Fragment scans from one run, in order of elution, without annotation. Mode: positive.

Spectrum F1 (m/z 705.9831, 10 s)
strong (>30%): 644.0117
medium (5-30%): 602.0080 645.0154 705.9837
weak (<5%): 85.0832 86.9066 200.9581 410.8470 429.8654 493.8134 601.7690 619.8952 622.0457 643.3576 680.8862

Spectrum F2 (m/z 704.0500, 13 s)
strong (>30%): 644.0100
medium (5-30%): 645.0128
weak (<5%): 80.9441 84.0796 405.7599 428.9027 468.7722 514.7136 522.1157 524.8000 575.8026 602.0494 605.1154 622.0294 625.3757 635.5723 639.9789 643.8865 644.6071 650.8343 662.0098 685.9671

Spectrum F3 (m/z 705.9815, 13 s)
strong (>30%): 644.0131
medium (5-30%): 602.0260 643.9246 645.0201 705.9899
weak (<5%): 171.0945 387.8665 393.9742 398.2645 426.1642 434.9687 570.8427 582.0248 644.9072 644.9708 646.0194 647.7546 659.9726 663.9260 686.0012 686.9972 703.9916

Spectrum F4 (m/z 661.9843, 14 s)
strong (>30%): 659.9828
medium (5-30%): 83.0199 223.0330 329.9659 350.8992 474.8386 503.8481 522.8777 530.8090 557.9489 566.4403 602.9193 608.3895 618.8480 622.0392 640.8719 661.9910
weak (<5%): 526.7403 528.8156 549.9257 568.7781 606.3171

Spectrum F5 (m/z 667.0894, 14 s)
strong (>30%): 622.0356
medium (5-30%): 83.0196 194.0812 280.1369 378.2184 409.8537 457.9794 460.7664 540.0039 546.8566 548.8777 555.7369 576.8434 580.6940 586.8485 602.0765 608.0191 608.0408 622.9073 623.0197 626.2787 663.9718

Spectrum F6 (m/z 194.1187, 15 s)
strong (>30%): 194.1190
medium (5-30%): 135.0434
weak (<5%): 154.9475 164.9870 179.0112

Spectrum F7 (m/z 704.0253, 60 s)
strong (>30%): 644.0080
medium (5-30%): 645.0127 646.0087
weak (<5%): 226.9517 538.7551 541.8298 582.0322 593.3544 602.0062 602.8329 644.9201 662.0162

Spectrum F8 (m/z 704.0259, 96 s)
strong (>30%): 644.0121
medium (5-30%): 645.0127
weak (<5%): 268.9252 272.9316 319.1454 319.8502 472.8690 572.8293 595.0349 601.1438 602.0402 614.7318 618.7521 622.0367 643.8934 646.0104 659.9803

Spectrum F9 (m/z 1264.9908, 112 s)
strong (>30%): 644.0103
medium (5-30%): 609.1583 644.1035 645.0060 646.0223 956.2029 969.2658 1046.7539 1118.0399 1122.6704 1132.6107 1152.5934 1204.1060 1215.1014
weak (<5%): 337.1155 1152.1412 1162.4044

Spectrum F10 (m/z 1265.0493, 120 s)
strong (>30%): 644.0157
medium (5-30%): 640.9632 643.3054 644.9555 645.0192 791.9487 816.1243 887.8192 1080.7543 1091.9135
weak (<5%): 197.1164 587.1348 598.8371 635.2795 641.0245 644.7157 870.8979 908.6617 966.6924 1026.8160

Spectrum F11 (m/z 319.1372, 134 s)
strong (>30%): 319.1390
medium (5-30%): 86.0934 261.1173 276.9208 317.2102

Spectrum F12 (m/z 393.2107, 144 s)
strong (>30%): 393.2134
medium (5-30%): 161.9462 190.9777 205.0234 351.0028 369.0084
weak (<5%): 167.1840 270.9420 308.9725 321.0963 321.3612 324.8664 327.9875 328.8889 329.8581 354.9527 391.2711

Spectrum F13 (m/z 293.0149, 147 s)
strong (>30%): 293.0182
medium (5-30%): 85.0653 166.0082 199.9570 275.8459

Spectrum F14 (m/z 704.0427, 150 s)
strong (>30%): 644.0139
medium (5-30%): 645.0112
weak (<5%): 371.0002 385.8683 412.8960 426.8539 448.2457 496.8531 522.9368 598.8983 612.9454 618.8661 644.9607 646.0188 658.2328 660.2766 679.9958 686.7139 697.9833

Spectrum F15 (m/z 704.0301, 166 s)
strong (>30%): 644.0093 645.0170
medium (5-30%): 272.8196 529.8290 646.0112
weak (<5%): 145.0478 295.9923 347.8742 420.9041 482.8196 506.7086 519.6266 545.2734 554.9276 596.9355 617.3000 642.8089 647.0192 649.1988 700.3570 701.3535 701.4045

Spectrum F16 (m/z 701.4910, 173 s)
strong (>30%): 644.0093
medium (5-30%): 645.0099 646.0158 701.5003
weak (<5%): 90.9757 272.9461 366.8784 376.9121 408.8658 428.8588 490.9221 512.9185 522.9691 531.1135 534.0004 545.8512 566.8951 596.9716 598.9027 622.9529 633.2357 635.9230

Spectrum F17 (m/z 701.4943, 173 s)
strong (>30%): 644.0126 701.4957
medium (5-30%): 354.8953 452.9477 511.0875 562.7717 582.5376 636.7856 643.9016 645.0072
weak (<5%): 186.9841 226.9933 432.9780 440.7329 471.8428 474.9453 536.8216 544.7435 618.9656 622.9821 646.0291 658.7522

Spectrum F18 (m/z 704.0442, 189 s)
strong (>30%): 644.0187
medium (5-30%): 206.8934 226.9524 336.8905 376.9051 446.8609 448.8453 452.6840 459.8105 482.9482 493.9962 516.9559 526.9626 528.8695 538.8331 540.8545 571.7271 595.3997 622.8611 645.0140 648.9757
weak (<5%): 416.9628

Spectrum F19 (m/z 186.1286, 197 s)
strong (>30%): 127.0949 145.1047 163.1179 181.1246
medium (5-30%): 81.0679 93.0367 116.0611 128.0957 129.0845 149.0089 164.0639 186.1280
weak (<5%): 142.0884

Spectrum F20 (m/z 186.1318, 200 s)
strong (>30%): 145.1030 163.1161
medium (5-30%): 75.0244 89.0434 100.9819 107.0529 121.0605 127.0946 128.0964 141.9581 143.9565 143.9933 163.9405 181.0815 181.1277 186.1330

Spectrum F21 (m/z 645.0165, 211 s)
strong (>30%): 83.0211 179.0590 299.1823 315.1000 317.0104 363.8563 386.7587 386.8065 400.8922 402.8442 446.8554 496.9401 510.8955 512.0137 522.8584 527.8732 542.9373 545.0956 553.0481 588.9926 599.9572 606.2381

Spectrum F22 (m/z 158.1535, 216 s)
strong (>30%): 158.1538
medium (5-30%): 129.0773

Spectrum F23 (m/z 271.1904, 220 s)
strong (>30%): 271.1888
medium (5-30%): 240.0962 255.1502
weak (<5%): 225.1895

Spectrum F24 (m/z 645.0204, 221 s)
strong (>30%): 645.0197
medium (5-30%): 99.9883 362.8160 375.8935 394.8233 455.9647 461.0099 466.0638 471.0595 504.9608 513.0413 522.8134 534.4947 538.9081 542.8465 582.7862 613.0851 641.3354

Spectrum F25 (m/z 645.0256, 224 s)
strong (>30%): 183.1056 198.9978 368.2161 414.8692 469.3743 475.0726 516.8223 529.9350 547.4678 550.9478 560.9753 580.8942 625.0051 641.0077 645.0219
medium (5-30%): 343.8209 354.7729 441.7879 486.6823 568.8169 578.7925 584.6923

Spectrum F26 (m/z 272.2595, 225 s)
strong (>30%): 254.2495 272.2609
medium (5-30%): 189.0471 211.0925 217.1591 229.9833 255.2496
weak (<5%): 118.0823 140.0033 232.0044

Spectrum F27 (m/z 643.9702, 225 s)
strong (>30%): 107.9704 133.9838 399.1189 426.9616 493.9856 505.0511 514.8648 538.6984 539.9057 558.9677 560.8803 565.0396 586.7100 595.2708 597.1215 602.0229 642.3267

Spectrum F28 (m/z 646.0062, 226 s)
strong (>30%): 644.0112
medium (5-30%): 119.9512 124.0386 259.0974 316.8230 329.8424 346.8097 354.9209 381.0328 444.7235 481.1172 509.8438 547.8949 551.7287 568.9796 570.7759 643.9168 646.0054
weak (<5%): 193.0870 383.0364 539.0276 636.5319

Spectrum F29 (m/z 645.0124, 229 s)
strong (>30%): 191.1062 385.1472 389.8983 432.7489 520.0762 545.6331 559.1678 596.9392 599.8802 602.9946 604.9736 607.5704 623.8881 643.2550 645.0137

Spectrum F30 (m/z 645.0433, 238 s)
strong (>30%): 219.1363 226.9570 236.9284 354.9179 406.8637 408.2530 410.3759 426.9334 469.9255 542.9696 559.8249 585.7808 591.0598 595.0288 602.0101 622.0406 639.6482 642.3215

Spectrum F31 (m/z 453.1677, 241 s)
strong (>30%): 453.1674
medium (5-30%): 116.8980 214.0879 306.8628 333.9216 343.9253 384.8420 389.2343 390.4810 392.8705 395.8877 428.8315

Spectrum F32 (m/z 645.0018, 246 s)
strong (>30%): 82.9426 176.9930 229.1164 235.0749 277.0609 368.9347 380.7234 388.8529 411.1433 412.7028 413.0728 437.1999 437.7495 504.2392 513.2014 529.8524 541.6783 541.7231 557.7891 599.9658 603.7417 641.3972

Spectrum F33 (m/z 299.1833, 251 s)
strong (>30%): 299.1846
medium (5-30%): 190.1713 284.1660
weak (<5%): 253.1799

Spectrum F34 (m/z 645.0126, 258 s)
strong (>30%): 240.0668 368.9097 423.0789 645.0188
medium (5-30%): 236.9187 299.8958 310.7971 348.8304 353.1283 398.7899 441.8048 446.1465 480.9649 494.0025 507.0331 549.1583 560.7089 567.0355 586.1736 596.7983 633.8888 643.1176

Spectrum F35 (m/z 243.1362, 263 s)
strong (>30%): 243.1368
medium (5-30%): 80.9484 82.0279 190.8863
weak (<5%): 206.1180

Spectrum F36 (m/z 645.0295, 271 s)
strong (>30%): 268.9762 273.1568 304.9188 356.7823 390.8919 422.6791 426.2030 510.7458 532.8054 540.0349 542.7294 561.1758 565.1980 624.9692

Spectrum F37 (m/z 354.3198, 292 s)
strong (>30%): 77.0051 331.3011 354.3225
medium (5-30%): 75.0259 76.0281 83.0857 85.0939 90.9751 97.0442 115.0835 129.0758 130.0772 131.0891 145.1017 159.1196 203.0203 257.2392 296.1944 311.1870 313.2960 332.3096 352.3661

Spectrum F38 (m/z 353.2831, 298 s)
strong (>30%): 331.3009
medium (5-30%): 77.0057 79.0203 97.0455 99.0617 103.0575 113.0770 128.1125 131.0888 137.0917 149.0983 165.0925 200.9525 209.0779 224.1989 251.2755 253.2316 295.2788 313.2855 332.3070 349.3184 353.2874

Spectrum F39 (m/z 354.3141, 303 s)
strong (>30%): 313.2943 331.3033 332.3063 354.3192
medium (5-30%): 75.0251 77.0056 80.9491 99.0613 101.0361 113.0773 131.0865 147.0858 161.1013 168.1863 213.1116 229.1082 237.1908 257.2353 260.8466 286.7159 349.2713 349.3115

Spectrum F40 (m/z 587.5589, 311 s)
strong (>30%): 587.5516
medium (5-30%): 158.9847 194.1142 208.8955 240.9650 299.1311 319.2184 342.1424 345.9889 499.3777 544.3237 558.0173 567.7448
weak (<5%): 335.2399 361.2754 484.0378 584.2566

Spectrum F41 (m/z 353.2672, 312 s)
strong (>30%): 331.3050 353.2703
medium (5-30%): 77.0022 99.0627 113.0792 117.0731 131.0885 147.0865 207.2150 247.1368 295.2812 313.2915 332.3136 334.7526 336.3068
weak (<5%): 75.0248 85.1012 111.1180 118.0704 171.1300 315.2882 351.1985

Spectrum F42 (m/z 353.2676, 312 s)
strong (>30%): 331.3046 353.2724
medium (5-30%): 75.0259 99.0634 145.1038 313.2892 314.2930 332.3041 349.3118
weak (<5%): 95.0170 103.0027 109.1007 143.0861 214.9993 251.2294 283.2439 297.1116 307.2597 310.3454 313.3230 335.2963 350.3117

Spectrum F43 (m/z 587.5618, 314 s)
strong (>30%): 195.9732 242.8538 251.1318 339.9966 343.2220 344.7923 352.8155 353.7983 386.6781 391.9592 395.7645 402.2384 413.9902 449.6844 495.2260 515.9188 584.1517 585.2512

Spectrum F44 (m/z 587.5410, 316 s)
strong (>30%): 587.5488
medium (5-30%): 188.1992 215.0960 229.1374 310.7642 469.0416 503.8550 585.3445
weak (<5%): 214.0750 258.1626 305.2529 312.7636 323.0429 333.2391 350.2616 384.7405 403.1817 419.1060 448.8361 544.9438 558.0218 584.2363

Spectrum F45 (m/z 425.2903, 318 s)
strong (>30%): 425.2910
medium (5-30%): 80.9457 193.0870 253.9050 254.1323 255.1531 302.7982 338.9694 355.2162 361.7887 375.8152 379.2497 381.3106 423.2049
weak (<5%): 353.2386

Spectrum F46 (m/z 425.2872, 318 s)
strong (>30%): 425.2917
medium (5-30%): 90.9734 135.0774 174.1568 181.1526 264.2764 300.1384 303.8451 320.9563 361.8232 364.9891
weak (<5%): 140.9069 294.7713 294.8793 296.2033 315.1235 341.8382 354.3329

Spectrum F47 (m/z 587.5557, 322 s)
strong (>30%): 587.5474
medium (5-30%): 201.1116 228.9080 270.9133 352.7588 411.0857 465.6975 480.7606 567.5095
weak (<5%): 184.8878 219.1386 289.0380 299.1323 394.7527 403.7888 490.9162 525.4177 530.6682 548.8025 578.5447 585.3164 585.4259

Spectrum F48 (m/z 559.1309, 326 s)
strong (>30%): 559.1323
medium (5-30%): 133.0987 223.0678 225.0600 301.2084 357.0807 361.2795
weak (<5%): 215.0942 223.2666 225.0884 267.0019 302.2104 307.2790 354.2623 360.2280 379.3007 404.7421 472.1129 474.9902 517.2916 523.9387 557.2454

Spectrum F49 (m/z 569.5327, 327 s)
strong (>30%): 569.5349
medium (5-30%): 80.9446 126.1612 283.2720 297.2578 310.3178 311.2903 313.2944 331.3130 343.7703 371.2379 381.2847 410.7768 527.2682 527.6690 551.5241 552.5345 553.5148 566.5701 567.5654 567.6378
weak (<5%): 567.3006

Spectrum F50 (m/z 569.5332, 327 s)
strong (>30%): 569.5322
medium (5-30%): 80.9460 103.0119 158.9655 184.8884 239.0870 281.3000 283.2935 284.2894 299.2994 300.3043 302.2195 305.1993 310.3082 328.3439 449.3019 499.1757 504.2810 551.5289 553.5177 566.5760 567.3794

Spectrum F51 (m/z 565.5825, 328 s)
strong (>30%): 163.1201 281.2997 282.2854 283.2917 299.3032 306.8892 309.3270 310.3060 327.3421 328.3401 385.7865
medium (5-30%): 238.1070 284.8988 301.3243 309.2102 311.2872 311.3161 344.7781 357.8671 426.4805 483.1027 533.4254

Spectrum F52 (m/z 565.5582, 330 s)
strong (>30%): 281.3026 282.2956 299.3007 300.3137 310.3104 327.3325
medium (5-30%): 158.9650 224.0670 278.8043 281.2748 281.3323 284.2940 296.8958 312.3155 328.3343 446.7198 465.7472 503.9897 525.9102 526.4028 562.8789 563.3573

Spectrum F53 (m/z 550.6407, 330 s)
strong (>30%): 223.0576 224.1027 230.0009 235.1549 242.8611 261.9229 272.8535 281.1818 293.2096 298.3443 351.2134 353.2737 359.2426 390.0312 448.9190 466.3654 516.3699 547.4144 548.4296

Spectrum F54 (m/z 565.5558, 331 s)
strong (>30%): 281.2999 282.2804 309.3313 310.3097 310.3302
medium (5-30%): 80.9424 188.1095 284.2951 299.3044 302.8449 310.2136 311.3075 327.3367 333.2704 397.7193 431.7821 474.9494 482.6771 501.2133 509.8488 514.4565 547.5743

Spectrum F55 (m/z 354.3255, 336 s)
strong (>30%): 331.3034
medium (5-30%): 75.0255 77.0005 99.0609 101.0605 107.0544 113.0761 114.0751 117.0708 131.0898 133.0848 141.1112 158.9686 190.8575 242.8668 275.1216 295.2892 313.2904 314.3079 332.3141 333.3156 354.3239

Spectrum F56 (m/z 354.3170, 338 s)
strong (>30%): 77.0044 313.2951 331.3083 354.3184
medium (5-30%): 80.9490 85.1001 99.0607 113.0787 115.9630 117.0734 121.0649 131.0875 163.1173 181.2022 210.9739 225.2092 245.2364 295.2793 332.3025 336.3255 349.3083 352.2258

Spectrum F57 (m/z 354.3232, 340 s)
strong (>30%): 313.2940 331.3060 354.3200
medium (5-30%): 77.0013 90.9759 95.0163 97.0984 103.0570 129.0718 131.0902 149.0987 156.9183 157.1037 169.1164 177.1284 183.0639 187.1472 253.2711 295.2837 314.2790 329.2623 331.8529

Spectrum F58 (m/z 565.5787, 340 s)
strong (>30%): 282.2778 310.3127
medium (5-30%): 80.9476 209.1562 265.1451 270.8722 281.3006 283.2477 295.8596 299.3017 311.2952 311.3176 312.3260 327.3366 328.3387 342.7630 344.7758 379.0941 424.3268 433.2917 436.0323 448.7843

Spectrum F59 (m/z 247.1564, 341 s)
strong (>30%): 124.0869
medium (5-30%): 157.0992 166.1146 203.1393 205.7580 221.1471 222.1491 240.8766
weak (<5%): 165.1168 194.8660 206.1367 214.8742

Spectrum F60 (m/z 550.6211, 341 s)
strong (>30%): 82.9446 208.8898 234.1374 242.8456 257.8817 268.8201 293.1764 298.3595 305.1386 309.2846 353.2616 354.9029 355.7743 378.3408 382.0729 419.1818 438.2011 483.8005 520.4495 548.4297 548.5972
medium (5-30%): 472.3756

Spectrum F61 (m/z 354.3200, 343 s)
strong (>30%): 117.0734 313.2920 331.3055 332.3091 354.3242
medium (5-30%): 75.0243 95.0165 97.0985 113.0763 121.0667 129.0712 131.0874 139.9102 141.1087 145.1054 147.0831 148.0730 295.2901 296.2417 312.2854 333.2929 349.3264

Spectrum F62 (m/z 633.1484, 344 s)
strong (>30%): 633.1516
medium (5-30%): 355.0732 357.0678 373.0915 447.1236
weak (<5%): 83.0851 223.0639 226.0348 237.1096 270.8834 298.0844 298.1088 299.0635 341.0312 356.0960 359.0285 360.0280 362.8936 371.1003 372.1031 375.0856 468.7290

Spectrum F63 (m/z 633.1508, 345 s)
strong (>30%): 633.1503
medium (5-30%): 357.0761 358.0771 373.0941
weak (<5%): 176.1050 268.9963 299.0644 301.0621 306.8776 317.0951 355.0812 356.0722 357.0332 371.1042 372.1040 374.0982 390.2225 447.1259 447.1518 580.0118 631.3916 631.5726

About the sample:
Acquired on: maXis
Run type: blank
Study: DrugMetabolism
Repository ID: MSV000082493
